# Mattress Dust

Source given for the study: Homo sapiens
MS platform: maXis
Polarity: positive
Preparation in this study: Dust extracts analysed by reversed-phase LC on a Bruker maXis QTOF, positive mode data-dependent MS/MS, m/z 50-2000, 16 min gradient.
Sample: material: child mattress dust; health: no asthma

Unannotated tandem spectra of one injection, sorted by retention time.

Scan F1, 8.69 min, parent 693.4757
133.084 (3), 693.475 (100).

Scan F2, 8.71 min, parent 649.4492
649.449 (100).

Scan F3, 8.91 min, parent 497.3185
133.088 (9), 144.076 (7), 177.115 (4), 283.262 (4), 333.187 (5), 377.214 (8), 419.233 (3), 427.214 (5), 494.817 (4), 497.317 (100).

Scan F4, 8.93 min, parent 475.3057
144.077 (3), 166.095 (3), 177.111 (3), 333.189 (4), 375.217 (5), 377.214 (5), 399.279 (5), 472.297 (3), 473.346 (47), 475.305 (100).

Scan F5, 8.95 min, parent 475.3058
133.087 (7), 177.114 (6), 375.220 (5), 473.345 (65), 475.305 (100).

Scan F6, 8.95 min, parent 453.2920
133.088 (11), 289.156 (9), 337.308 (27), 453.294 (100).

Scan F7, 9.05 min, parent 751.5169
751.516 (100).

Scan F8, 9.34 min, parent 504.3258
133.086 (5), 166.088 (6), 377.217 (7), 435.207 (5), 501.328 (6), 501.825 (5), 504.326 (100).

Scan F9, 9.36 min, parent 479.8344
133.087 (91), 144.078 (36), 177.112 (100), 289.164 (38), 377.214 (40), 413.288 (47).

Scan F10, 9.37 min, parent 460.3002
177.111 (6), 378.218 (8), 457.308 (7), 458.318 (6), 460.301 (100).

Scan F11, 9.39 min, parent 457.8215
144.073 (82), 177.110 (100), 221.136 (76), 333.192 (89), 377.218 (88), 413.289 (78).

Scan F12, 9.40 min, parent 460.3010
460.300 (100).

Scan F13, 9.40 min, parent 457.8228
133.088 (94), 437.231 (100).

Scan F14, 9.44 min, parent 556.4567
201.113 (78), 202.117 (13), 203.117 (6), 283.267 (5), 311.294 (100), 312.297 (32), 313.297 (6), 556.457 (35).

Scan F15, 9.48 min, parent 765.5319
765.530 (100).

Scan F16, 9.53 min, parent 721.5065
721.506 (100).

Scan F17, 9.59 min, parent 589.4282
589.427 (100).

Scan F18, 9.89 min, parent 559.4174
559.417 (100).

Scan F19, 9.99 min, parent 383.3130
338.377 (11), 350.377 (5), 368.388 (20), 383.313 (100).

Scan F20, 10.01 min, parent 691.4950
691.495 (100).

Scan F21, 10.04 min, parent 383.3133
338.377 (17), 350.378 (5), 368.386 (22), 383.313 (100).

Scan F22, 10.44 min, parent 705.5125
705.511 (100).

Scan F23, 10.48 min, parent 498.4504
171.138 (39), 283.263 (100), 498.455 (16).

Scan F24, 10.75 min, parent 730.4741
133.089 (6), 144.084 (6), 177.110 (6), 377.212 (5), 421.239 (5), 728.482 (9), 730.472 (100).

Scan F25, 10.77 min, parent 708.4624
133.090 (8), 144.076 (9), 166.090 (4), 177.111 (4), 708.461 (100).

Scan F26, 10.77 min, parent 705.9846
133.086 (100), 144.078 (83), 166.089 (68), 177.112 (88), 188.104 (45), 210.116 (52), 221.134 (72), 377.212 (76), 421.235 (44).

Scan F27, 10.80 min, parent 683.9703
133.087 (75), 144.080 (71), 166.090 (74), 177.112 (100), 188.105 (58), 289.165 (38), 613.350 (41).

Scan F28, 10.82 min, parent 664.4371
166.086 (3), 177.112 (3), 188.102 (5), 210.113 (3), 333.191 (3), 664.437 (100).

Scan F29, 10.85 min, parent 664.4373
133.087 (7), 144.077 (10), 166.090 (5), 177.110 (5), 188.103 (9), 377.220 (5), 378.218 (5), 422.239 (4), 664.436 (100).

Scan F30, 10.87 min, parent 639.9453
111.113 (30), 131.076 (27), 133.087 (80), 144.075 (43), 166.089 (42), 177.114 (100), 178.119 (34), 188.103 (68), 232.130 (42), 377.212 (100), 567.306 (38).

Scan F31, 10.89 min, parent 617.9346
133.086 (100), 144.077 (72), 166.092 (44), 177.113 (57), 188.102 (46), 333.187 (35), 377.218 (65), 615.448 (98).

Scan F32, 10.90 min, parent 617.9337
133.086 (63), 144.078 (100), 166.088 (52), 177.112 (87), 188.104 (38), 210.117 (26), 221.138 (32), 333.187 (35), 465.279 (25), 499.357 (24), 613.323 (39), 615.447 (86).

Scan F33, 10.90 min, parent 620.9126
133.087 (5), 144.074 (5), 166.089 (5), 177.112 (6), 377.215 (5), 419.228 (5), 620.911 (100).

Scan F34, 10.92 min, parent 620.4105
133.083 (7), 144.080 (9), 166.091 (5), 177.114 (5), 210.114 (6), 620.410 (100).

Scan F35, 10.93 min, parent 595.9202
133.085 (87), 144.077 (85), 166.092 (69), 177.113 (100), 178.114 (30), 188.104 (39), 221.139 (40), 333.186 (35), 377.219 (31), 421.239 (43).

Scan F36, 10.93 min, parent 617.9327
144.075 (100), 177.112 (57), 377.219 (66), 615.437 (54).

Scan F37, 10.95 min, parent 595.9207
133.086 (55), 144.076 (100), 166.090 (50), 177.110 (73), 289.166 (37), 311.297 (42), 377.216 (40), 421.247 (54).

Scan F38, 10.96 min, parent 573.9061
133.085 (99), 144.077 (39), 166.089 (51), 177.110 (100), 178.112 (34), 188.104 (38), 333.189 (53), 421.230 (36), 435.215 (42), 569.314 (47), 571.413 (35).

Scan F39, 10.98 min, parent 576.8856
133.086 (5), 144.075 (4), 333.186 (6), 377.214 (6), 499.359 (5), 569.317 (6), 576.884 (100).

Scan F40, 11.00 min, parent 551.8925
133.087 (100), 144.077 (26), 166.088 (22), 177.111 (71), 178.115 (20), 289.167 (21), 333.189 (26), 377.214 (24), 419.229 (30), 429.282 (20), 525.282 (22).

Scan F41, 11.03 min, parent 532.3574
133.088 (4), 144.074 (5), 166.085 (4), 177.112 (10), 377.213 (5), 421.244 (5), 525.289 (8), 529.408 (4), 532.357 (100).

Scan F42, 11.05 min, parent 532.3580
133.087 (6), 144.079 (10), 166.091 (5), 177.112 (5), 221.137 (5), 333.187 (7), 421.237 (5), 422.249 (7), 481.263 (5), 525.293 (4), 532.357 (100).

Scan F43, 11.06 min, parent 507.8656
144.077 (57), 177.113 (100), 221.139 (58), 377.214 (60), 481.264 (40), 482.268 (44).

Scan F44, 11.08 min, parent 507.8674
133.087 (69), 144.079 (100), 177.112 (70), 188.106 (50), 333.183 (48), 377.216 (56), 481.259 (86).

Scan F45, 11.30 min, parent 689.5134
689.438 (2), 689.516 (100).

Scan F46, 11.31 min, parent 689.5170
133.083 (2), 689.517 (100).

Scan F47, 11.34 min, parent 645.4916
645.492 (100).

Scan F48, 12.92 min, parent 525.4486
522.592 (4), 523.430 (18), 525.450 (100).
